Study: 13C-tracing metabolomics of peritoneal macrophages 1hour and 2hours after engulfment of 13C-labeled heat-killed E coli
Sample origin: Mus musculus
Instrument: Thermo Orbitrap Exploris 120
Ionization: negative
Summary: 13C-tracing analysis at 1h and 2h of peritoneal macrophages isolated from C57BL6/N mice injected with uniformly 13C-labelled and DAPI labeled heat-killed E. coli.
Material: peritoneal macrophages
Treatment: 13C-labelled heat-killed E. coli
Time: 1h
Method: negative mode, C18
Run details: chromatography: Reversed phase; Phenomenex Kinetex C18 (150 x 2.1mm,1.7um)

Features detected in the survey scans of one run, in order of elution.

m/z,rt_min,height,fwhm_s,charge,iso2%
68.014,0.18,1.1e5,4,-,-
158.893,0.18,1.0e5,3,-,-
201.026,0.18,1.1e5,3,-,-
96.970,0.18,9.6e4,20,-,-
134.895,0.19,3.8e5,1,-,-
162.893,0.19,2.7e5,3,-,-
136.892,0.19,1.2e5,1,-,-
134.895,0.20,4.7e5,6,-,-
136.892,0.20,1.4e5,3,-,-
83.025,0.21,2.1e5,1,-,-
112.986,0.21,2.8e5,1,-,-
160.893,0.21,1.8e5,2,-,-
80.917,0.22,3.7e5,2,-,-
75.009,0.22,1.1e5,2,-,-
112.986,0.23,2.9e5,2,-,-
162.893,0.23,2.6e5,4,-,-
161.894,0.23,1.0e5,4,-,-
103.040,0.24,2.9e5,1,-,-
83.025,0.24,2.2e5,2,-,-
80.917,0.24,3.8e5,4,-,-
93.021,0.24,9.6e4,3,-,-
103.040,0.25,3.0e5,2,-,-
160.893,0.25,1.8e5,3,-,-
101.024,0.25,1.7e5,5,-,-
158.893,0.25,9.9e4,6,-,-
115.040,0.25,9.2e4,6,-,-
136.892,0.25,1.5e5,3,-,-
68.014,0.26,1.0e5,7,-,-
160.893,0.26,1.8e5,2,-,-
75.009,0.26,9.8e4,6,-,-
98.025,0.26,8.9e4,6,-,-
141.017,0.27,6.1e5,4,-,-
217.003,0.27,4.5e5,4,-,-
235.974,0.29,6.2e5,6,-,-
103.040,0.29,3.0e5,1,-,-
112.986,0.29,2.7e5,2,-,-
83.025,0.31,2.0e5,4,-,-
161.894,0.31,1.0e5,4,-,-
141.017,0.32,6.3e5,5,-,-
80.917,0.33,3.7e5,3,-,-
158.893,0.33,9.4e4,3,-,-
94.981,0.33,8.3e4,19,-,-
159.894,0.34,1.6e5,3,-,-
234.976,0.35,7.8e5,1,-,-
103.040,0.35,3.0e5,5,-,-
112.986,0.35,2.8e5,3,-,-
160.893,0.35,1.7e5,3,-,-
115.040,0.35,8.5e4,1,-,-
161.894,0.37,9.6e4,1,-,-
158.893,0.38,9.6e4,3,-,-
134.895,0.38,4.3e5,3,-,-
112.986,0.38,2.9e5,3,1,-
101.024,0.38,1.6e5,3,-,-
201.026,0.38,1.1e5,10,-,-
126.965,0.39,4.0e5,2,-,-
120.032,0.39,2.6e5,11,-,-
93.021,0.39,1.1e5,8,-,-
80.917,0.40,3.9e5,4,-,-
161.894,0.40,1.0e5,3,-,-
750.545,0.40,8.4e4,2,1,11
141.017,0.41,6.9e5,4,-,-
885.550,0.41,2.2e5,2,1,19
83.025,0.41,2.1e5,6,-,-
722.513,0.41,1.5e5,2,1,9
773.534,0.41,1.4e5,2,1,17
115.040,0.41,9.4e4,4,-,-
788.545,0.41,9.2e4,2,1,11
786.529,0.41,9.2e4,2,1,-
747.518,0.41,9.1e4,2,-,-
766.539,0.41,8.0e4,2,1,-
819.518,0.41,7.7e4,2,1,-
838.561,0.41,7.7e4,2,1,-
159.894,0.41,1.6e5,4,-,-
158.893,0.42,8.9e4,2,-,-
187.010,0.42,8.4e4,12,-,-
112.986,0.43,3.1e5,2,-,-
141.017,0.44,6.3e5,6,-,-
103.040,0.44,2.8e5,1,-,-
134.895,0.47,4.7e5,6,-,-
83.025,0.47,2.0e5,2,-,-
114.934,0.47,9.2e4,4,-,-
136.892,0.48,1.4e5,10,-,-
235.974,0.49,6.9e5,10,-,-
194.906,0.49,3.0e5,16,-,-
717.371,0.49,2.2e5,2,-,-
716.869,0.49,1.1e5,2,-,-
753.391,0.49,1.0e5,2,-,-
217.003,0.50,5.4e5,11,-,-
755.398,0.50,5.4e5,2,-,-
718.374,0.50,5.1e5,2,1,-
717.872,0.50,3.3e5,2,1,-
754.394,0.50,2.7e5,2,2,-
753.892,0.50,1.7e5,2,-,-
716.367,0.50,7.5e4,1,-,-
319.014,0.50,2.5e5,3,-,-
216.854,0.50,2.2e5,1,-,-
638.031,0.50,2.1e5,3,1,-
503.263,0.50,2.0e5,2,-,-
160.893,0.50,1.9e5,7,-,-
478.580,0.50,1.7e5,2,-,-
579.027,0.50,1.3e5,2,-,-
360.971,0.50,1.1e5,1,-,-
368.985,0.51,5.4e5,1,-,-
184.985,0.51,4.4e5,1,-,-
695.014,0.51,6.4e5,1,1,87
264.952,0.51,2.8e5,2,-,-
512.022,0.51,2.4e5,1,-,-
513.020,0.51,1.9e5,2,-,-
353.995,0.51,3.3e5,2,-,-
675.040,0.51,2.2e5,2,-,-
343.008,0.51,2.1e5,1,-,-
505.989,0.51,1.6e5,4,-,-
686.999,0.51,1.5e5,1,-,-
68.014,0.51,1.5e5,11,-,-
72.771,0.52,7.6e5,2,-,-
503.036,0.52,7.0e5,2,2,-
284.033,0.52,6.1e5,3,-,-
351.997,0.52,6.1e5,3,-,-
368.999,0.52,5.1e5,3,-,-
289.068,0.52,4.5e5,3,-,-
247.094,0.52,4.3e5,5,-,-
637.093,0.52,3.9e5,2,-,-
201.088,0.52,3.8e5,2,-,-
504.034,0.52,3.5e5,2,-,-
173.497,0.52,2.2e5,2,-,-
258.016,0.52,2.1e5,2,-,-
532.996,0.52,2.1e5,2,-,-
112.012,0.52,2.1e5,3,-,-
681.034,0.52,1.6e5,2,-,-
969.131,0.52,1.6e5,1,-,-
72.770,0.52,1.5e5,2,-,-
66.010,0.52,1.5e5,18,-,-
502.594,0.52,1.4e5,4,-,-
161.894,0.52,1.3e5,7,-,-
174.994,0.52,1.3e5,2,-,-
98.025,0.52,1.2e5,11,-,-
327.015,0.52,9.9e4,3,-,-
681.051,0.52,9.8e4,2,-,-
316.023,0.52,9.7e4,1,-,-
261.073,0.52,7.7e5,1,-,-
195.033,0.52,7.5e5,1,-,-
913.211,0.52,7.3e5,1,1,-
631.080,0.52,6.8e5,1,-,-
273.073,0.52,6.6e5,2,-,-
215.067,0.52,6.2e5,2,-,-
405.028,0.52,6.0e5,2,-,-
145.540,0.52,5.4e5,2,-,-
951.158,0.52,5.2e5,2,1,-
636.085,0.52,4.1e5,2,-,-
187.072,0.52,4.1e5,1,-,-
605.157,0.52,4.0e5,1,-,-
643.104,0.52,3.6e5,1,-,-
69.014,0.52,3.6e5,2,-,-
330.028,0.52,3.3e5,3,-,-
87.009,0.52,3.0e5,2,-,-
135.021,0.52,2.9e5,1,-,-
183.996,0.52,2.8e5,2,-,-
143.083,0.52,2.6e5,2,-,-
353.011,0.52,2.2e5,2,-,-
625.114,0.52,2.1e5,2,-,-
157.098,0.52,2.1e5,2,-,-
272.065,0.52,1.8e5,2,-,-
807.113,0.52,1.8e5,1,-,-
302.005,0.52,1.6e5,2,-,-
82.258,0.52,1.6e5,2,-,-
114.056,0.52,1.4e5,1,-,-
269.009,0.52,1.2e5,3,-,-
123.545,0.52,1.2e5,2,-,-
482.961,0.52,1.1e5,2,-,-
194.028,0.52,1.0e5,3,-,-
345.994,0.52,8.3e4,2,-,-
82.257,0.52,7.7e4,2,-,-
73.230,0.52,7.6e4,2,-,-
78.959,0.53,6.7e5,1,-,-
426.998,0.53,6.2e5,2,-,-
164.510,0.53,6.1e5,2,-,-
275.017,0.53,5.6e5,2,-,-
165.010,0.53,5.2e5,2,2,-
669.027,0.53,2.3e5,2,-,-
308.978,0.53,2.3e5,2,-,-
272.000,0.53,2.1e5,2,-,-
383.107,0.53,2.1e5,2,-,-
521.057,0.53,2.0e5,1,-,-
502.119,0.53,1.8e5,2,-,-
305.069,0.53,1.8e5,3,-,-
275.089,0.53,1.4e5,3,-,-
444.971,0.53,1.4e5,2,-,-
668.555,0.53,1.3e5,1,2,-
101.048,0.53,1.0e5,1,-,-
351.012,0.53,7.1e5,3,-,-
356.992,0.53,7.0e5,2,-,-
565.048,0.53,6.8e5,2,1,-
515.023,0.53,5.8e5,2,-,-
210.029,0.53,5.6e5,2,-,-
721.069,0.53,3.7e5,1,-,-
629.135,0.53,3.6e5,2,-,-
540.066,0.53,3.1e5,1,-,-
935.183,0.53,2.1e5,2,-,-
168.006,0.53,2.0e5,2,-,-
190.036,0.53,2.0e5,2,-,-
137.028,0.53,1.9e5,2,-,-
168.981,0.53,1.5e5,2,-,-
88.040,0.53,1.3e5,2,-,-
683.034,0.53,1.2e5,2,-,-
254.993,0.53,1.1e5,3,-,-
335.048,0.53,7.8e4,3,-,-
486.061,0.54,4.4e5,1,-,-
120.032,0.54,3.9e5,25,-,-
613.140,0.54,3.7e5,2,1,-
112.937,0.54,3.6e5,4,-,-
302.534,0.54,3.6e5,2,-,-
158.939,0.54,3.1e5,3,-,-
442.017,0.54,2.9e5,3,-,-
663.060,0.54,2.6e5,2,-,-
662.062,0.54,2.3e5,1,-,-
588.075,0.54,1.5e5,1,-,-
157.022,0.54,6.4e5,1,-,-
117.019,0.54,6.0e5,2,-,-
521.103,0.54,4.5e5,2,-,-
627.113,0.54,3.9e5,1,-,-
661.062,0.54,2.7e5,2,-,-
589.060,0.54,2.6e5,1,-,-
499.046,0.54,2.4e5,1,-,-
335.035,0.54,2.3e5,1,-,-
156.524,0.54,2.2e5,2,-,-
499.029,0.54,1.6e5,2,-,-
86.033,0.54,1.5e5,1,-,-
377.013,0.54,1.5e5,2,-,-
573.082,0.54,1.3e5,1,-,-
160.038,0.54,1.3e5,16,-,-
381.196,0.54,1.0e5,2,-,-
459.066,0.54,9.7e4,2,-,-
551.113,0.55,5.9e5,2,1,-
284.911,0.55,4.9e5,2,-,-
757.045,0.55,2.8e5,1,-,-
719.098,0.55,2.6e5,1,-,-
201.025,0.55,2.5e5,2,-,-
289.033,0.55,2.2e5,3,-,-
378.019,0.55,2.1e5,1,-,-
268.916,0.55,1.9e5,1,-,-
381.698,0.55,1.1e5,3,-,-
775.018,0.55,1.0e5,2,-,-
196.895,0.55,7.6e5,1,-,-
126.965,0.55,6.2e5,24,-,-
559.068,0.55,3.9e5,3,1,-
741.067,0.55,2.4e5,2,1,-
448.989,0.55,1.3e5,1,-,-
80.002,0.55,1.1e5,22,-,-
431.000,0.55,7.5e4,1,-,-
476.084,0.56,2.8e5,1,-,-
433.012,0.56,1.3e5,2,-,-
509.007,0.56,6.8e5,2,1,-
446.975,0.56,5.7e5,2,-,-
606.984,0.56,4.5e5,2,-,-
282.953,0.56,4.0e5,2,-,-
134.037,0.56,3.4e5,1,-,-
154.869,0.56,3.1e5,1,-,-
354.984,0.56,2.5e5,2,-,-
156.866,0.56,2.4e5,1,-,-
157.863,0.56,2.3e5,2,-,-
274.104,0.56,2.1e5,2,-,-
234.029,0.56,2.0e5,3,-,-
454.976,0.56,1.6e5,2,-,-
462.068,0.56,1.6e5,1,-,-
656.041,0.56,1.0e5,1,-,-
539.949,0.56,7.2e5,2,1,-
622.961,0.56,5.1e5,2,-,-
640.934,0.56,3.4e5,2,-,-
260.089,0.56,3.3e5,3,-,-
300.049,0.56,2.8e5,3,-,-
161.046,0.56,2.3e5,2,-,-
488.986,0.56,2.0e5,2,-,-
441.972,0.56,1.9e5,2,-,-
188.056,0.56,1.9e5,2,-,-
268.983,0.56,1.9e5,2,-,-
364.945,0.56,1.7e5,1,-,-
642.930,0.56,1.7e5,1,-,-
405.982,0.56,1.2e5,1,-,-
114.020,0.56,1.2e5,1,-,-
415.005,0.56,1.1e5,2,-,-
520.047,0.56,9.9e4,1,-,-
380.939,0.56,9.5e4,1,-,-
326.989,0.57,7.7e5,2,-,-
314.905,0.57,7.5e5,2,-,-
390.900,0.57,7.1e5,1,-,-
412.882,0.57,5.0e5,2,-,-
445.053,0.57,4.9e5,2,-,-
624.801,0.57,4.9e5,1,-,-
412.870,0.57,4.7e5,2,-,-
230.007,0.57,4.6e5,2,-,-
370.979,0.57,3.9e5,3,-,-
526.824,0.57,3.9e5,2,-,-
510.847,0.57,3.1e5,1,-,-
428.848,0.57,2.9e5,1,-,-
166.975,0.57,2.5e5,2,-,-
331.055,0.57,2.5e5,2,-,-
641.933,0.57,2.4e5,2,-,-
72.771,0.57,2.1e5,1,-,-
425.081,0.57,2.0e5,3,-,-
157.098,0.57,1.7e5,2,-,-
219.062,0.57,1.4e5,2,-,-
704.961,0.57,1.3e5,2,-,-
251.989,0.57,1.3e5,2,-,-
510.859,0.57,1.1e5,2,-,-
244.023,0.57,7.0e5,2,-,-
445.977,0.57,6.2e5,3,-,-
422.071,0.57,4.5e5,2,-,-
196.951,0.57,4.3e5,2,-,-
149.056,0.57,4.0e5,3,-,-
217.083,0.57,3.9e5,3,-,-
640.140,0.57,3.9e5,2,-,-
136.044,0.57,3.2e5,2,-,-
236.078,0.57,3.0e5,2,-,-
337.078,0.57,3.0e5,2,-,-
172.832,0.57,2.7e5,2,-,-
330.870,0.57,2.6e5,1,-,-
475.990,0.57,2.3e5,1,-,-
178.884,0.57,2.2e5,2,-,-
179.892,0.57,2.0e5,2,-,-
442.980,0.57,1.8e5,2,-,-
333.059,0.57,1.7e5,2,-,-
187.996,0.57,1.7e5,2,-,-
350.869,0.57,1.6e5,2,-,-
332.110,0.57,1.5e5,2,-,-
213.017,0.57,1.4e5,2,-,-
243.028,0.57,1.2e5,3,-,-
231.099,0.58,5.2e5,2,-,-
102.056,0.58,3.4e5,2,-,-
178.940,0.58,3.3e5,2,-,-
267.072,0.58,3.3e5,2,-,-
268.870,0.58,2.4e5,2,-,-
75.009,0.58,2.2e5,3,-,-
420.022,0.58,2.1e5,2,-,-
208.867,0.58,2.1e5,1,-,-
234.882,0.58,1.5e5,1,-,-
80.917,0.58,6.0e5,24,-,-
332.059,0.58,4.5e5,2,-,-
171.006,0.58,4.2e5,3,-,-
101.024,0.58,3.4e5,3,-,-
206.870,0.58,3.0e5,2,-,-
342.060,0.58,3.0e5,2,-,-
110.985,0.58,2.6e5,2,-,-
252.893,0.58,2.5e5,2,-,-
193.035,0.58,2.5e5,2,-,-
207.014,0.58,2.5e5,3,-,-
80.975,0.58,2.1e5,2,-,-
190.036,0.58,1.7e5,2,-,-
112.988,0.58,1.6e5,1,-,-
381.969,0.58,1.6e5,2,-,-
378.012,0.58,1.6e5,1,-,-
201.071,0.58,1.3e5,2,-,-
470.050,0.58,1.2e5,2,-,-
168.043,0.59,7.8e5,2,-,-
211.001,0.59,7.7e5,2,-,-
142.999,0.59,6.3e5,2,-,-
71.014,0.59,6.0e5,2,-,-
218.035,0.59,5.7e5,1,-,-
165.040,0.59,4.9e5,2,-,-
137.892,0.59,4.9e5,2,-,-
210.983,0.59,4.2e5,2,-,-
197.895,0.59,3.7e5,2,-,-
156.925,0.59,3.7e5,2,-,-
160.842,0.59,3.5e5,1,-,-
508.237,0.59,3.3e5,1,-,-
280.036,0.59,3.1e5,2,-,-
251.063,0.59,3.1e5,2,-,-
212.999,0.59,2.7e5,1,-,-
131.035,0.59,2.7e5,2,-,-
294.029,0.59,2.6e5,1,-,-
506.231,0.59,2.4e5,1,-,-
130.889,0.59,2.3e5,1,-,-
99.926,0.59,2.1e5,2,-,-
326.039,0.59,2.1e5,2,-,-
119.035,0.59,2.0e5,2,-,-
73.029,0.59,2.0e5,2,-,-
215.869,0.59,1.8e5,2,-,-
72.993,0.59,1.8e5,2,-,-
98.967,0.59,1.8e5,3,-,-
254.890,0.59,1.6e5,2,-,-
145.051,0.59,1.5e5,2,-,-
164.837,0.59,1.4e5,1,-,-
249.055,0.59,1.4e5,2,-,-
80.963,0.59,1.1e5,2,-,-
212.023,0.59,7.4e5,1,-,-
151.063,0.59,6.2e5,2,-,-
164.840,0.59,5.5e5,1,-,-
162.842,0.59,5.1e5,1,-,-
192.890,0.59,4.8e5,1,-,-
162.839,0.59,4.1e5,1,-,-
379.971,0.59,4.0e5,1,-,-
116.035,0.59,3.3e5,1,-,-
244.988,0.59,2.9e5,2,-,-
460.027,0.59,2.8e5,1,-,-
290.088,0.59,2.7e5,1,-,-
274.141,0.59,2.6e5,1,-,-
326.065,0.59,2.5e5,1,-,-
166.835,0.59,1.4e5,1,-,-
246.110,0.60,6.3e5,1,-,-
309.087,0.60,5.6e5,1,-,-
245.114,0.60,5.4e5,2,-,-
